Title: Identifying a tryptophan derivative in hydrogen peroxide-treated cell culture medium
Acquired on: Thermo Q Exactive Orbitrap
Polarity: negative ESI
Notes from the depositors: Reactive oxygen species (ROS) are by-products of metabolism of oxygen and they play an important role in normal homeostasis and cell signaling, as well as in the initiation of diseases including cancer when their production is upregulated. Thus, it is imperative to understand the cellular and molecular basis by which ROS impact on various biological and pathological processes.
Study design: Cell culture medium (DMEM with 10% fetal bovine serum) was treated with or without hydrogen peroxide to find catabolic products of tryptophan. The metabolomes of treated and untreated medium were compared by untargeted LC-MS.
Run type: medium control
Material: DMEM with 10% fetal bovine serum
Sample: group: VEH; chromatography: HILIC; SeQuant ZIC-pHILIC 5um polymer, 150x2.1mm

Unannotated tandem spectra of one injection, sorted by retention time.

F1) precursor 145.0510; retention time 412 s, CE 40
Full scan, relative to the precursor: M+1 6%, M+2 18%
#1 m/z: 118.040 | I: 100.00
#2 m/z: 115.445 | I: 90.62
#3 m/z: 69.836 | I: 79.88
#4 m/z: 78.294 | I: 77.10
#5 m/z: 61.155 | I: 74.22
#6 m/z: 120.282 | I: 68.07

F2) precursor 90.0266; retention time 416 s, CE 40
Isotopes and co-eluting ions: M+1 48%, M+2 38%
#1 m/z: 90.027 | I: 100.00
#2 m/z: 68.830 | I: 56.88
#3 m/z: 79.787 | I: 52.20

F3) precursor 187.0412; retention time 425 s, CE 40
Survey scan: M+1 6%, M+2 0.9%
#1 m/z: 187.041 | I: 100.00
#2 m/z: 115.019 | I: 35.69
#3 m/z: 133.887 | I: 21.11
#4 m/z: 157.132 | I: 19.70

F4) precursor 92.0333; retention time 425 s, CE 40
#1 m/z: 65.013 | I: 100.00
#2 m/z: 51.310 | I: 62.06
#3 m/z: 68.275 | I: 56.30
#4 m/z: 52.670 | I: 53.56
#5 m/z: 56.373 | I: 53.47

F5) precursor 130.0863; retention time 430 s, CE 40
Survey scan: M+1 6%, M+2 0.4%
#1 m/z: 130.086 | I: 100.00
#2 m/z: 100.566 | I: 14.49
#3 m/z: 56.584 | I: 11.57
#4 m/z: 111.240 | I: 11.36
#5 m/z: 78.294 | I: 10.85
#6 m/z: 54.902 | I: 9.70
#7 m/z: 63.884 | I: 9.40
#8 m/z: 52.834 | I: 9.31

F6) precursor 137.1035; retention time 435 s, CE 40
#1 m/z: 137.104 | I: 100.00
#2 m/z: 104.063 | I: 16.05
#3 m/z: 86.521 | I: 15.81
#4 m/z: 52.476 | I: 15.71
#5 m/z: 92.034 | I: 15.56
#6 m/z: 75.727 | I: 15.53

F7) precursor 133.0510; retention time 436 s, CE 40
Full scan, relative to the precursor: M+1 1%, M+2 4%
#1 m/z: 133.051 | I: 100.00
#2 m/z: 76.234 | I: 24.96
#3 m/z: 77.171 | I: 24.67
#4 m/z: 70.338 | I: 24.48
#5 m/z: 77.460 | I: 23.00
#6 m/z: 100.563 | I: 22.91
#7 m/z: 81.209 | I: 21.46
#8 m/z: 101.366 | I: 20.50

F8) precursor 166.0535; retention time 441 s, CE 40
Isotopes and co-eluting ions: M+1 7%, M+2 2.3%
#1 m/z: 166.053 | I: 100.00
#2 m/z: 79.956 | I: 56.35
#3 m/z: 76.230 | I: 9.36
#4 m/z: 131.658 | I: 8.94
#5 m/z: 137.396 | I: 8.81
#6 m/z: 77.282 | I: 8.61

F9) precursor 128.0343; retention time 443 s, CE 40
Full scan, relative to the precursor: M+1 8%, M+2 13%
#1 m/z: 128.035 | I: 100.00
#2 m/z: 80.231 | I: 31.76
#3 m/z: 53.600 | I: 26.20

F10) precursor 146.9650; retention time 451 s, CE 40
#1 m/z: 61.987 | I: 100.00
#2 m/z: 62.679 | I: 10.15
#3 m/z: 100.565 | I: 8.14
#4 m/z: 51.291 | I: 7.69
#5 m/z: 56.015 | I: 7.55
#6 m/z: 120.539 | I: 7.54
#7 m/z: 128.582 | I: 7.20
#8 m/z: 129.215 | I: 6.81

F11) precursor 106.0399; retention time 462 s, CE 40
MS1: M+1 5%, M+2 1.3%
#1 m/z: 106.040 | I: 100.00
#2 m/z: 64.018 | I: 21.62
#3 m/z: 65.013 | I: 20.48
#4 m/z: 98.078 | I: 5.81

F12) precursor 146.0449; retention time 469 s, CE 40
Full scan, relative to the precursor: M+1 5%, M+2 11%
#1 m/z: 74.024 | I: 100.00
#2 m/z: 135.903 | I: 26.07
#3 m/z: 102.862 | I: 26.05
#4 m/z: 116.034 | I: 25.20

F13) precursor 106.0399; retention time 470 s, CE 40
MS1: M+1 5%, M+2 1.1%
#1 m/z: 65.013 | I: 100.00
#2 m/z: 78.296 | I: 12.99
#3 m/z: 57.079 | I: 12.52

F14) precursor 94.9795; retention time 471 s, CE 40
#1 m/z: 76.969 | I: 100.00
#2 m/z: 94.980 | I: 46.00

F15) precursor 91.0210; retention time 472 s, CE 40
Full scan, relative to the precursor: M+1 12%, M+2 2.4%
#1 m/z: 74.990 | I: 100.00
#2 m/z: 91.022 | I: 15.82
#3 m/z: 59.966 | I: 14.48
#4 m/z: 75.961 | I: 13.89
#5 m/z: 70.981 | I: 11.44

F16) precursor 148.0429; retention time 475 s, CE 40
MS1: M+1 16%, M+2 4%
#1 m/z: 133.888 | I: 100.00
#2 m/z: 99.071 | I: 89.60
#3 m/z: 73.344 | I: 79.44
#4 m/z: 98.569 | I: 72.36
#5 m/z: 67.526 | I: 70.51
#6 m/z: 63.495 | I: 68.26

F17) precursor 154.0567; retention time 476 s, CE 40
#1 m/z: 65.605 | I: 100.00
#2 m/z: 61.525 | I: 97.07
#3 m/z: 76.301 | I: 95.17
#4 m/z: 106.895 | I: 82.86
#5 m/z: 78.132 | I: 82.23
#6 m/z: 103.256 | I: 81.54
#7 m/z: 80.259 | I: 80.71
#8 m/z: 59.580 | I: 79.05
#9 m/z: 74.151 | I: 77.25

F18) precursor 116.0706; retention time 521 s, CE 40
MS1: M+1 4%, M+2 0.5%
#1 m/z: 116.071 | I: 100.00
#2 m/z: 105.479 | I: 16.28
#3 m/z: 55.928 | I: 14.71
#4 m/z: 93.840 | I: 14.58
#5 m/z: 70.070 | I: 12.82

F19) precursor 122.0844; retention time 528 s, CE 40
#1 m/z: 122.084 | I: 100.00
#2 m/z: 68.954 | I: 26.88
#3 m/z: 66.800 | I: 26.05
#4 m/z: 110.993 | I: 24.82

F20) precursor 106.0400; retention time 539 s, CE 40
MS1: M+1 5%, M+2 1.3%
#1 m/z: 106.040 | I: 100.00
#2 m/z: 86.477 | I: 19.19
#3 m/z: 61.828 | I: 15.83
#4 m/z: 99.166 | I: 14.32

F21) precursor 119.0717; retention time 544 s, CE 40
#1 m/z: 119.072 | I: 100.00
#2 m/z: 76.591 | I: 11.58
#3 m/z: 83.899 | I: 9.71
#4 m/z: 62.287 | I: 9.30

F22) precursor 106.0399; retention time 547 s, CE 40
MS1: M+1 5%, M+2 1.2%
#1 m/z: 65.013 | I: 100.00
#2 m/z: 88.388 | I: 37.89
#3 m/z: 56.568 | I: 36.18
#4 m/z: 71.441 | I: 29.15
#5 m/z: 56.277 | I: 27.73
#6 m/z: 100.570 | I: 26.86
#7 m/z: 62.173 | I: 26.20

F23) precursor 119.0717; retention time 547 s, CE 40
#1 m/z: 100.567 | I: 100.00
#2 m/z: 60.323 | I: 98.05
#3 m/z: 68.682 | I: 90.53
#4 m/z: 116.926 | I: 86.72
#5 m/z: 70.026 | I: 82.37
#6 m/z: 52.504 | I: 78.27

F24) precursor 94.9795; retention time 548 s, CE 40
#1 m/z: 76.969 | I: 100.00
#2 m/z: 94.979 | I: 49.54

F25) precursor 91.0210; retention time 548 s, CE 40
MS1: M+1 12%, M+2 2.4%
#1 m/z: 74.990 | I: 100.00
#2 m/z: 59.966 | I: 20.91
#3 m/z: 75.961 | I: 16.17
#4 m/z: 91.021 | I: 16.00
#5 m/z: 55.083 | I: 8.58

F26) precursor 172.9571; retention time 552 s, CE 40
#1 m/z: 154.946 | I: 100.00
#2 m/z: 172.957 | I: 14.27
#3 m/z: 76.969 | I: 8.25
#4 m/z: 133.885 | I: 3.14

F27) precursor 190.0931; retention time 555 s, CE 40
#1 m/z: 190.093 | I: 100.00
#2 m/z: 172.069 | I: 67.63
#3 m/z: 75.012 | I: 20.76
#4 m/z: 127.075 | I: 18.75
#5 m/z: 99.053 | I: 16.96
#6 m/z: 186.891 | I: 12.15

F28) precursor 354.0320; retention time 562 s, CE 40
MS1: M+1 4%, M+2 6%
#1 m/z: 133.888 | I: 100.00
#2 m/z: 331.916 | I: 93.55
#3 m/z: 187.004 | I: 83.20
#4 m/z: 162.032 | I: 72.12
#5 m/z: 87.094 | I: 65.72

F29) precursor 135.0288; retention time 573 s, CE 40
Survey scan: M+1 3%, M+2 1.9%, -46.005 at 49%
#1 m/z: 75.008 | I: 100.00
#2 m/z: 135.029 | I: 51.61
#3 m/z: 54.901 | I: 20.41
#4 m/z: 64.898 | I: 19.56

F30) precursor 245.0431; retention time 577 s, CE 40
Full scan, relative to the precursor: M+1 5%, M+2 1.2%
#1 m/z: 157.136 | I: 100.00
#2 m/z: 186.995 | I: 84.52
#3 m/z: 226.275 | I: 70.70
#4 m/z: 240.777 | I: 68.70
#5 m/z: 80.004 | I: 52.83
